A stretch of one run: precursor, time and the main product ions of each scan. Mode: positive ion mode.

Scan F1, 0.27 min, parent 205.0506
```
91.0547,25
95.0859,3
105.0703,3
119.0493,26
119.0858,5
129.0336,3
131.0494,5
135.0804,3
147.0440,100
147.0802,3
148.0520,5
151.0752,5
165.0547,20
175.0389,93
179.0702,8
183.9327,4
189.0546,4
193.0495,100
```

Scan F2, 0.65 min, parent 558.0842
```
173.9609,31
174.9692,22
185.9609,32
186.9689,81
198.9698,21
203.9713,40
215.9726,18
216.9796,42
233.9834,17
234.9910,14
275.9921,44
277.0005,68
289.0019,21
337.0208,26
379.0320,100
396.0351,23
397.0416,39
439.0524,87
```

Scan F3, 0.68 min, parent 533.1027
```
98.9757,2
100.9912,2
154.9647,4
158.9965,3
170.9960,3
172.9757,15
190.9861,24
208.9966,8
214.9861,28
219.0173,3
232.9966,100
244.9962,5
251.0069,12
263.0072,17
293.0173,15
335.0266,5
353.0388,39
```

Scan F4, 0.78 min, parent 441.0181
```
100.9914,13
110.9756,5
126.9704,9
128.9861,8
144.9807,8
146.9964,9
154.9651,10
165.0070,5
172.9757,46
190.9862,100
208.9968,53
214.0021,3
217.0019,3
244.9964,14
260.9918,2
270.9760,20
288.9864,80
306.9969,83
```

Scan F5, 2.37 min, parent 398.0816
```
83.9706,5
190.0240,24
218.0187,23
231.0885,5
244.0363,8
248.0293,6
260.0296,8
262.0458,12
278.0415,7
352.0798,14
380.0767,8
398.0815,100
```

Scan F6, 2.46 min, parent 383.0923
```
185.0422,28
221.0421,22
293.7723,6
359.3277,6
383.0939,100
```

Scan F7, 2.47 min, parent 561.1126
```
98.9758,68
112.9917,16
124.9915,19
143.0014,61
158.9965,61
161.0121,32
177.0075,18
182.9976,20
185.0119,66
201.0065,59
203.0236,22
219.0175,100
237.0287,17
243.0169,25
347.0652,22
369.0460,26
497.1005,17
515.1089,30
```

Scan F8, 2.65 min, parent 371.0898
```
76.0221,7
116.0166,4
133.0649,2
144.0116,4
147.0439,14
149.0598,5
159.0437,8
162.0218,16
165.0547,3
174.0539,3
175.0388,28
177.0543,8
179.0483,17
191.0701,22
193.0495,100
195.0647,4
```

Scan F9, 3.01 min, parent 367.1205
```
82.0657,3
128.0707,18
129.0743,9
156.0934,3
171.1166,4
184.0883,4
185.0961,2
199.1117,100
200.1196,7
201.1272,5
211.1115,6
213.1274,2
215.1065,5
229.1222,80
230.1300,56
```

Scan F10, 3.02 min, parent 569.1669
```
240.1127,8
248.0554,9
251.1047,7
253.1195,36
269.1142,7
270.1221,51
271.1302,100
281.0331,5
283.1304,4
327.1202,67
341.1356,54
357.1307,65
369.1306,5
415.1725,22
431.1678,46
433.1813,10
481.1507,16
569.1672,29
```

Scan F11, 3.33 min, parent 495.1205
```
167.0443,9
193.0236,10
211.0350,2
211.1116,4
225.0497,100
237.0128,3
243.0603,3
247.1324,2
255.0238,8
255.0960,2
269.0395,23
273.1074,4
333.1288,4
361.0876,2
```

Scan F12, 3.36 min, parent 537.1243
```
151.0391,7
205.0173,18
215.0022,8
217.0170,30
223.0284,8
233.0121,31
235.0276,100
247.0276,39
251.0227,23
253.0382,42
253.1200,7
265.0383,77
293.0329,34
375.1237,20
381.0642,6
393.0640,88
411.0749,8
423.0736,11
```

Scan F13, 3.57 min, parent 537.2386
```
97.0290,3
123.0808,3
125.0598,4
127.0393,2
149.0961,3
151.0389,100
151.0750,4
161.1327,3
169.0495,18
189.1277,10
199.0364,4
207.1379,12
231.0628,12
249.0738,5
279.0840,6
295.0809,10
311.1100,14
313.0916,5
```

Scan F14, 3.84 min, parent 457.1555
```
149.0599,5
173.1327,5
177.0552,8
191.0703,6
191.1432,4
199.0366,44
203.0682,8
213.0529,8
219.0269,7
231.0627,100
233.0416,8
248.0546,23
251.0526,12
261.0738,6
292.0812,8
413.2144,6
439.2287,6
457.1493,12
```

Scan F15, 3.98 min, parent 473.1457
```
177.0557,3
199.0370,8
207.0673,4
215.0322,4
229.0471,3
231.0271,6
231.0625,22
235.0575,3
235.0937,26
247.0597,8
249.0746,4
261.0384,9
265.0696,3
345.0759,3
427.1371,3
441.1173,14
455.1331,9
473.1432,100
```

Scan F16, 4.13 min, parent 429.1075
```
159.0440,33
175.0390,35
189.0547,23
190.0623,25
191.0336,26
191.0703,69
192.0392,33
193.0494,36
203.0679,25
205.0494,48
207.0649,49
229.0471,51
260.0654,41
261.0732,100
379.1201,25
383.1465,62
397.0873,22
411.1473,24
```

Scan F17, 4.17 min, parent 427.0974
```
133.0283,20
147.0438,15
161.0232,62
175.0389,24
189.0175,13
189.0549,14
193.0495,89
203.0679,51
205.0492,33
207.0654,29
221.0445,21
289.0497,13
317.0452,13
349.0666,10
367.0783,23
377.0624,11
395.0708,18
427.0953,100
```

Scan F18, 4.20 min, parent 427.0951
```
133.0285,23
147.0441,11
161.0233,100
165.0547,15
175.0388,20
191.0338,11
193.0495,96
203.0680,35
205.0494,45
207.0651,33
221.0439,22
289.0490,12
317.0440,18
335.0550,11
349.0706,11
367.0812,32
377.0599,14
395.0734,20
```

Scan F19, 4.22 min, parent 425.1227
```
187.0372,12
205.0495,10
209.0810,10
210.0846,12
216.0759,12
217.0477,12
219.0628,100
220.9353,6
231.0261,6
231.0629,7
233.0443,10
247.0587,6
333.0772,10
361.0340,6
375.0845,10
381.1301,8
393.0950,13
425.1211,98
```

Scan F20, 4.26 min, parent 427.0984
```
133.0284,15
147.0441,31
161.0232,65
165.0545,25
175.0389,56
189.0181,56
191.0336,8
193.0495,100
203.0677,11
205.0494,31
207.0290,26
207.0649,54
221.0443,59
223.0595,14
317.0445,9
367.0808,13
377.0618,8
395.0731,10
```

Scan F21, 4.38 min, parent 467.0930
```
95.0859,2
107.0861,1
147.0441,2
147.1170,1
175.0393,2
193.0506,2
195.1014,2
201.1640,3
203.0685,2
207.0653,6
229.0459,2
231.0264,32
251.0597,2
259.0585,3
391.0787,4
403.0787,2
435.0639,11
467.0946,100
```

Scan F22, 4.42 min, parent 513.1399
```
217.0838,4
229.0476,5
231.0268,8
231.0622,15
243.0272,3
244.0338,8
257.0427,6
261.0732,53
272.0656,3
275.0523,94
289.0670,2
425.1579,4
437.1190,5
451.1375,4
469.1506,5
481.1108,13
495.1305,7
513.1373,100
```

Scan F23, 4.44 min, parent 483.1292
```
133.1005,7
217.0494,6
217.1590,20
229.0486,15
231.0627,18
235.1697,21
245.0422,21
246.0502,12
247.0571,7
257.0415,7
260.0642,11
375.0820,7
395.1464,12
407.1105,16
419.0714,11
439.1344,20
451.0988,100
483.1285,94
```

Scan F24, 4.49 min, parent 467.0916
```
197.0210,20
199.0352,3
203.0681,7
228.0392,7
229.0470,88
231.0253,4
231.0628,11
259.0573,11
260.0637,3
261.0715,5
263.0891,6
359.0856,4
391.1126,4
403.0787,5
411.1057,4
435.1059,28
439.0969,6
467.0899,100
```

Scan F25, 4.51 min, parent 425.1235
```
90.9771,4
191.0340,3
204.0765,2
205.0495,11
209.0819,3
210.0845,4
217.0478,5
218.0551,8
220.9343,5
221.0450,3
245.0415,3
333.0387,4
337.1405,11
349.1042,8
365.0632,2
381.1308,29
393.0959,5
425.1206,100
```

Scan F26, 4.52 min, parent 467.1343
```
197.0210,27
198.0287,34
201.0522,3
202.0593,5
228.0397,3
229.0470,100
230.0536,2
231.0266,3
231.0620,3
259.0572,6
260.0657,2
261.0733,35
359.0877,12
391.1153,12
403.0792,2
407.1088,5
435.1060,20
439.1348,3
```

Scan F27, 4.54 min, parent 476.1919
```
147.0439,9
165.0548,3
175.0389,27
193.0495,25
205.0489,4
207.0651,100
435.1042,7
```

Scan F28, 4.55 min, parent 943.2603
```
125.9226,2
215.0331,2
231.0266,10
238.9995,2
247.0565,3
261.0720,2
391.1155,4
409.1243,5
435.1008,12
453.1151,100
481.1154,4
509.5876,2
513.1336,11
636.7244,2
686.4412,3
```

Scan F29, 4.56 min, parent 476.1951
```
147.0439,12
165.0546,3
175.0389,35
179.0701,2
193.0495,31
207.0651,100
```

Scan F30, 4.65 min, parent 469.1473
```
198.0286,44
199.0366,29
213.0524,17
229.0472,24
231.0628,27
244.0706,19
245.0782,32
261.0735,15
363.1195,13
387.0833,12
391.1149,79
395.1467,37
405.0934,13
419.1098,55
423.1414,41
437.1207,82
451.1362,100
469.1496,43
```

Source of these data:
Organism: Stachytarpheta cayennensis
Acquired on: Q Exactive
Sample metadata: latitude and longitude as deposited: 21.62 N, 158.02 W; extract: methanol-water (4:1); method: C18 reverse phase, positive mode, Q Exactive; material: plant
Dataset: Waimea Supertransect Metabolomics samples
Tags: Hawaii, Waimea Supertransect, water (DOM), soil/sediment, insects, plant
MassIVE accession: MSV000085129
